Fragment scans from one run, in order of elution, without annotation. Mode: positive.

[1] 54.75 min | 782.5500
| m/z | intensity |
| ----- | ----- |
| 184.015 | 37 |
| 363.269 | 2 |
| 364.271 | 4 |
| 390.275 | 6 |
| 391.324 | 16 |
| 392.293 | 38 |
| 393.318 | 6 |
| 394.349 | 3 |
| 419.400 | 2 |
| 420.343 | 10 |
| 421.336 | 8 |
| 422.345 | 4 |
| 446.351 | 3 |
| 599.536 | 16 |
| 602.651 | 15 |
| 620.725 | 6 |
| 627.570 | 3 |
| 641.624 | 100 |
| 723.531 | 90 |
| 724.592 | 2 |
| 764.654 | 11 |

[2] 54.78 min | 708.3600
| m/z | intensity |
| ----- | ----- |
| 184.023 | 100 |
| 185.017 | 39 |
| 185.994 | 16 |
| 187.087 | 2 |
| 266.315 | 3 |
| 323.224 | 2 |
| 352.365 | 2 |
| 397.438 | 4 |
| 398.400 | 3 |
| 562.486 | 6 |
| 566.642 | 6 |
| 567.629 | 34 |
| 584.591 | 4 |
| 652.470 | 4 |
| 673.530 | 11 |
| 690.544 | 12 |
| 691.434 | 8 |

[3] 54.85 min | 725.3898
| m/z | intensity |
| ----- | ----- |
| 333.317 | 25 |
| 340.011 | 17 |
| 351.345 | 100 |
| 708.307 | 60 |

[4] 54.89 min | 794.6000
| m/z | intensity |
| ----- | ----- |
| 184.011 | 100 |
| 184.891 | 3 |
| 389.384 | 3 |
| 406.312 | 10 |
| 434.357 | 2 |
| 523.456 | 2 |
| 526.349 | 3 |
| 613.727 | 4 |
| 614.686 | 3 |
| 639.610 | 2 |
| 653.599 | 87 |
| 735.663 | 33 |
| 751.602 | 2 |
| 776.637 | 4 |

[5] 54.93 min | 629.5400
| m/z | intensity |
| ----- | ----- |
| 163.062 | 3 |
| 175.117 | 3 |
| 189.108 | 2 |
| 201.141 | 3 |
| 203.141 | 3 |
| 215.154 | 2 |
| 262.221 | 22 |
| 263.197 | 12 |
| 264.227 | 12 |
| 265.218 | 6 |
| 267.223 | 5 |
| 269.251 | 2 |
| 271.203 | 10 |
| 289.212 | 7 |
| 313.265 | 5 |
| 327.239 | 2 |
| 339.283 | 2 |
| 341.276 | 100 |
| 342.293 | 46 |
| 343.287 | 24 |
| 345.251 | 26 |
| 377.226 | 5 |
| 383.299 | 4 |
| 384.318 | 5 |
| 387.352 | 3 |
| 389.219 | 5 |
| 395.250 | 2 |
| 412.331 | 3 |
| 468.478 | 7 |
| 555.498 | 3 |
| 573.560 | 3 |
| 598.634 | 3 |
| 599.655 | 6 |
| 610.644 | 20 |
| 611.611 | 54 |
| 612.589 | 9 |

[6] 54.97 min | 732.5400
| m/z | intensity |
| ----- | ----- |
| 184.008 | 100 |
| 184.836 | 2 |
| 340.279 | 3 |
| 392.290 | 8 |
| 393.280 | 13 |
| 394.286 | 7 |
| 591.577 | 45 |
| 714.603 | 4 |

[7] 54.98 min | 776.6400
| m/z | intensity |
| ----- | ----- |
| 184.034 | 100 |
| 185.035 | 26 |
| 186.049 | 8 |
| 385.257 | 32 |
| 387.358 | 7 |
| 390.276 | 17 |
| 392.292 | 84 |
| 577.551 | 5 |
| 591.578 | 15 |
| 633.628 | 6 |
| 634.701 | 11 |
| 635.640 | 81 |
| 652.660 | 11 |
| 733.554 | 7 |
| 758.571 | 17 |

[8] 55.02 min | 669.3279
| m/z | intensity |
| ----- | ----- |
| 277.305 | 13 |
| 283.089 | 10 |
| 295.250 | 86 |
| 311.287 | 6 |
| 339.970 | 32 |
| 544.553 | 7 |
| 545.497 | 9 |
| 595.654 | 3 |
| 612.595 | 4 |
| 613.465 | 20 |
| 632.800 | 2 |
| 650.766 | 61 |
| 651.691 | 71 |
| 652.322 | 100 |
| 660.257 | 3 |

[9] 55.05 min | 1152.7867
| m/z | intensity |
| ----- | ----- |
| 311.313 | 2 |
| 648.661 | 34 |
| 666.687 | 4 |
| 677.678 | 2 |
| 810.905 | 7 |
| 972.671 | 14 |
| 990.790 | 5 |
| 1092.701 | 2 |
| 1134.810 | 100 |
| 1135.858 | 5 |

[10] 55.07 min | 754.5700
| m/z | intensity |
| ----- | ----- |
| 184.059 | 3 |
| 361.283 | 4 |
| 362.293 | 7 |
| 363.289 | 29 |
| 364.264 | 9 |
| 365.279 | 3 |
| 390.290 | 3 |
| 391.385 | 5 |
| 392.296 | 100 |
| 393.294 | 27 |
| 394.294 | 16 |
| 571.522 | 3 |
| 613.610 | 73 |
| 614.230 | 3 |
| 695.523 | 18 |
| 711.635 | 6 |
| 736.603 | 24 |
| 737.516 | 2 |

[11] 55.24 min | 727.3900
| m/z | intensity |
| ----- | ----- |
| 334.389 | 12 |
| 335.353 | 13 |
| 339.989 | 13 |
| 340.945 | 9 |
| 341.987 | 13 |
| 351.340 | 80 |
| 353.367 | 54 |
| 364.330 | 10 |
| 365.355 | 11 |
| 391.300 | 3 |
| 586.563 | 8 |
| 668.580 | 18 |
| 709.460 | 22 |
| 710.388 | 100 |
| 711.109 | 2 |

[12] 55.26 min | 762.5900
| m/z | intensity |
| ----- | ----- |
| 184.010 | 100 |
| 184.994 | 19 |
| 185.996 | 5 |
| 281.003 | 7 |
| 281.991 | 5 |
| 282.993 | 9 |
| 284.004 | 3 |
| 342.987 | 2 |
| 431.069 | 7 |
| 432.091 | 3 |
| 433.065 | 4 |
| 504.095 | 3 |
| 505.122 | 11 |
| 506.109 | 7 |
| 507.081 | 12 |
| 577.509 | 3 |

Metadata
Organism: Homo sapiens
MS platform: LTQ Orbitrap Velos
Study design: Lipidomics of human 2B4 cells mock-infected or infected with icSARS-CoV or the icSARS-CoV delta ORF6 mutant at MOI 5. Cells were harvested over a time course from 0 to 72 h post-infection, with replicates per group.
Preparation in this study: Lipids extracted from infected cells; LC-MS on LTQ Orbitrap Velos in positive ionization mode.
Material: cells
Treatment: icSARS-CoV delta ORF6 mutant infection
Dose: MOI 5
Method: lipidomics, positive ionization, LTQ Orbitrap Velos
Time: 24 h post-infection
Strain: 2B4
Dataset: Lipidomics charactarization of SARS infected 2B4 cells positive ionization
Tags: proteomics
Repository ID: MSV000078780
